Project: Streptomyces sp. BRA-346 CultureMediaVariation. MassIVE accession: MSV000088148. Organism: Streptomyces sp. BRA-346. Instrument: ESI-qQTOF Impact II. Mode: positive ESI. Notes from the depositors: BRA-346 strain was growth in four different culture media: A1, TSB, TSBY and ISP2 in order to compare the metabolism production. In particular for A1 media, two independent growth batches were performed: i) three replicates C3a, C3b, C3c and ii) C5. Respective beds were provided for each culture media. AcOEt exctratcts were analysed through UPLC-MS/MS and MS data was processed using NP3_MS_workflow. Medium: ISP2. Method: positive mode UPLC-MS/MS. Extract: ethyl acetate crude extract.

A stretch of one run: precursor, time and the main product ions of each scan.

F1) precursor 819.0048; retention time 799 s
strong (>30%): 409.306 819.004
medium (5-30%): 266.248 294.243 365.280 410.310 808.014 808.515 809.016
weak (<5%): 295.246

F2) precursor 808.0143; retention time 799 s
strong (>30%): 266.247 294.243 409.306
medium (5-30%): 295.246 308.258 365.280 410.309 423.322 502.299 808.013

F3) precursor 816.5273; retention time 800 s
strong (>30%): 266.248 294.243 365.280 409.306 808.013 808.514
medium (5-30%): 308.258 410.311 423.323 809.016

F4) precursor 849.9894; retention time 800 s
strong (>30%): 739.421 739.922 783.460 804.973 805.476 826.989 827.489 827.991
medium (5-30%): 761.436 782.961

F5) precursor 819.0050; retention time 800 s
strong (>30%): 409.306 819.005
medium (5-30%): 266.248 294.243 365.280 410.310 808.013 808.515 809.016
weak (<5%): 295.246

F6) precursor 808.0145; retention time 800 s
strong (>30%): 266.248 294.243 409.306
medium (5-30%): 295.247 308.258 365.280 410.309 423.322 502.298 808.014

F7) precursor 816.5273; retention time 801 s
strong (>30%): 266.248 294.243 365.280 409.306 808.013 808.515
medium (5-30%): 308.259 410.310 423.324 809.017

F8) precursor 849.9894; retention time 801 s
strong (>30%): 739.421 739.924 761.434 782.962 783.461 804.974 805.476 826.987 827.489 827.991

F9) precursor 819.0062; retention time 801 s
strong (>30%): 819.004
medium (5-30%): 266.248 294.243 365.280 409.306 410.310 808.013 808.514 809.016
weak (<5%): 295.247

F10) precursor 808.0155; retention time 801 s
strong (>30%): 266.248 294.243 409.306
medium (5-30%): 295.246 308.258 365.280 410.310 423.322 502.298 808.014

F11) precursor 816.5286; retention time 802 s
strong (>30%): 266.248 294.243 365.279 409.306 808.013 808.514
medium (5-30%): 308.258 410.310 423.322 809.015

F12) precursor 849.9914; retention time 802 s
strong (>30%): 739.422 739.921 783.461 804.974 805.475 826.987 827.488 827.990
medium (5-30%): 782.962 805.976

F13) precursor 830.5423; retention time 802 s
strong (>30%): 266.247 294.243 365.279 409.306
medium (5-30%): 70.066 152.071 295.252 308.259 410.310 423.326

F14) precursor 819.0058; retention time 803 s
strong (>30%): 819.004
medium (5-30%): 266.247 294.242 365.279 409.306 808.013 808.516 809.014
weak (<5%): 308.258 410.310

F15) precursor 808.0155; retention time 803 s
strong (>30%): 266.248 294.243 409.307
medium (5-30%): 280.264 295.246 308.258 365.280 410.310 423.322 808.014

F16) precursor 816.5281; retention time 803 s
strong (>30%): 266.248 294.243 365.279 409.306 808.014 808.514
medium (5-30%): 308.258 410.310 423.322 809.016

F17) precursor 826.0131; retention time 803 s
strong (>30%): 308.259 409.305 423.323 826.014
medium (5-30%): 70.066 266.248 280.265 294.243 309.262 379.294

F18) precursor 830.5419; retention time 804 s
strong (>30%): 266.247 294.243 308.259 365.279 409.307
medium (5-30%): 70.066 280.266 295.246 410.313 423.320

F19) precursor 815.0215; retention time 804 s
strong (>30%): 266.248 294.243 365.280 409.307 423.322 808.014 808.516
medium (5-30%): 280.263 308.259 809.016

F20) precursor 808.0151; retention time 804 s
strong (>30%): 266.247 294.242 409.306 423.322 808.013
medium (5-30%): 280.264 308.258 365.279 410.309 799.007

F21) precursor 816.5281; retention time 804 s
strong (>30%): 266.248 294.243 308.258 365.280 409.306 423.322 808.013 808.514
medium (5-30%): 280.263 809.014

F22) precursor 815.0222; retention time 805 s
strong (>30%): 266.248 294.243 308.258 409.306 423.322 808.013 808.515
medium (5-30%): 280.264 365.279 809.016

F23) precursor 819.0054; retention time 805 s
strong (>30%): 819.004
medium (5-30%): 266.248 294.243 308.258 365.280 409.306 423.322 808.014 808.515
weak (<5%): 809.016

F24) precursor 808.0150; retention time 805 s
strong (>30%): 266.247 294.243 409.306 423.322 808.014
medium (5-30%): 280.263 308.258 365.280 410.310 424.325

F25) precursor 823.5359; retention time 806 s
strong (>30%): 280.263 294.242 308.258 409.307 423.322 815.023 815.524 821.012
medium (5-30%): 70.065 379.296

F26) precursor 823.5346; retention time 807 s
strong (>30%): 280.263 308.258 409.307 423.322 815.023 815.526
medium (5-30%): 294.243 379.296 816.027 821.012

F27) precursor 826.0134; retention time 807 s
strong (>30%): 826.013
medium (5-30%): 280.264 308.258 379.295 423.322
weak (<5%): 309.262 424.326 815.024 815.525 816.025

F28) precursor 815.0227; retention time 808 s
strong (>30%): 280.263 308.258 423.322
medium (5-30%): 294.242 379.295 409.307 424.325 808.013 808.516 815.021

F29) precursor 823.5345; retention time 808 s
strong (>30%): 280.263 308.258 379.296 423.322 815.021
medium (5-30%): 70.066 309.260 424.326 815.523 816.024

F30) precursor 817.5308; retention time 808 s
strong (>30%): 280.263 308.258 423.322
medium (5-30%): 294.243 309.261 379.296 424.325 808.013 808.515 815.521

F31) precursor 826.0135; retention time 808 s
strong (>30%): 826.012
medium (5-30%): 280.264 308.258 379.295 423.322 424.327 815.023 815.523
weak (<5%): 309.263 816.026

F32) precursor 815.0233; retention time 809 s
strong (>30%): 280.263 308.258 423.322
medium (5-30%): 309.262 379.295 424.326 502.298 808.014 808.516 815.021

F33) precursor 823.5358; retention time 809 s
strong (>30%): 280.264 308.258 379.295 423.322 815.021 815.523
medium (5-30%): 70.066 309.262 424.325 816.024

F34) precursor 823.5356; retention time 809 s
strong (>30%): 280.264 308.259 379.296 423.323 815.024 815.525
medium (5-30%): 281.267 309.262 424.326 816.026

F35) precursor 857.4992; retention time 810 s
strong (>30%): 746.432 746.931 768.444 789.970 811.983 812.485 833.997 834.499 835.001
medium (5-30%): 812.987

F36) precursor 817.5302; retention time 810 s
strong (>30%): 280.264 308.259 423.322
medium (5-30%): 309.262 379.296 424.325 502.299 815.021 815.523 816.024

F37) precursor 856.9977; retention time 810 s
strong (>30%): 746.430 746.931 768.943 790.468 811.984 812.485 833.996 834.498 834.998
medium (5-30%): 768.443

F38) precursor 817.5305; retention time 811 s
strong (>30%): 280.264 308.259 423.322
medium (5-30%): 309.261 379.296 424.325 502.298 815.021 815.523 816.024

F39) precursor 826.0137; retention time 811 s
strong (>30%): 826.012
medium (5-30%): 280.264 308.258 379.295 423.322 815.022 815.523
weak (<5%): 309.261 424.325 816.024

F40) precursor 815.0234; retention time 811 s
strong (>30%): 280.264 308.259 423.322
medium (5-30%): 281.268 309.262 379.296 424.325 502.299 815.022
weak (<5%): 70.066

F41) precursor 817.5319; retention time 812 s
strong (>30%): 280.264 308.258 423.322
medium (5-30%): 309.261 379.296 424.325 502.298 815.021 815.523 816.024

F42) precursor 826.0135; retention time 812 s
strong (>30%): 826.013
medium (5-30%): 280.263 308.259 379.295 423.322 815.022 815.523
weak (<5%): 309.263 424.327 816.026

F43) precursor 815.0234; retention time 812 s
strong (>30%): 280.264 308.259 423.322
medium (5-30%): 281.267 309.262 379.296 424.326 502.299 815.022
weak (<5%): 806.519

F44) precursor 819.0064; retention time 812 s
strong (>30%): 280.264 308.258 423.322 819.005
medium (5-30%): 281.268 309.262 379.295 424.326 425.328 815.021

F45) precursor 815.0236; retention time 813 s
strong (>30%): 280.264 308.259 423.323
medium (5-30%): 309.262 379.296 424.326 502.299 815.022
weak (<5%): 70.066 806.017

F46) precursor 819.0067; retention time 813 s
strong (>30%): 280.263 308.258 423.322 819.005
medium (5-30%): 309.262 379.295 424.326 815.022 815.523 816.525

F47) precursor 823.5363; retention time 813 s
strong (>30%): 280.264 308.259 379.296 423.322 815.021 815.524
medium (5-30%): 309.263 424.327 804.510 816.025

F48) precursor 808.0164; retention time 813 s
strong (>30%): 308.258 423.322
medium (5-30%): 70.066 280.264 309.263 379.296 424.326 808.013
weak (<5%): 281.267 502.299

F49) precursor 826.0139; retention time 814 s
strong (>30%): 826.013
medium (5-30%): 280.263 308.259 379.296 423.322
weak (<5%): 309.262 424.326 815.023 815.524 816.025

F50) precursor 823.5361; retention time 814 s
strong (>30%): 280.264 308.259 379.296 423.322 815.023 815.524
medium (5-30%): 309.262 424.326 804.510 816.026

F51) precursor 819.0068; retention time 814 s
strong (>30%): 280.264 308.258 423.322 424.326 819.005
medium (5-30%): 281.267 309.261 379.295 815.021 816.525

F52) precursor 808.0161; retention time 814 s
strong (>30%): 308.259 423.322
medium (5-30%): 70.065 280.264 309.262 379.296 424.325 808.014
weak (<5%): 502.298

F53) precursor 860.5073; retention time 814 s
strong (>30%): 812.484 812.984 834.496 834.998 837.004 837.506 838.006
medium (5-30%): 747.432 790.968 835.498

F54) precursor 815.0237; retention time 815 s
strong (>30%): 280.264 308.259 423.322
medium (5-30%): 309.262 379.296 424.326 502.299 815.022
weak (<5%): 70.066 806.018

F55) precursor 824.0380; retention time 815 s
strong (>30%): 280.263 308.258 379.296 423.322 815.023 815.525
medium (5-30%): 309.262 424.326 804.509 816.026

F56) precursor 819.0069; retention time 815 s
strong (>30%): 280.263 308.258 423.322 424.325 819.005
medium (5-30%): 309.262 379.295 815.021 815.523 816.526

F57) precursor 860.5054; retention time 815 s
strong (>30%): 812.483 812.986 834.493 834.997 837.003 837.507 838.006
medium (5-30%): 747.429 793.961 835.497

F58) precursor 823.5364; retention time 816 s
strong (>30%): 280.263 308.258 379.295 423.322 815.022 815.524
medium (5-30%): 309.262 424.325 804.009 816.025

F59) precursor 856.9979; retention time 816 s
strong (>30%): 746.430 746.932 768.443 789.971 790.470 811.984 812.484 833.995 834.497 834.998

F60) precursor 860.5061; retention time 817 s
strong (>30%): 812.986 834.997 837.003 837.505 838.006
medium (5-30%): 747.430 793.463 812.485 834.499 835.500
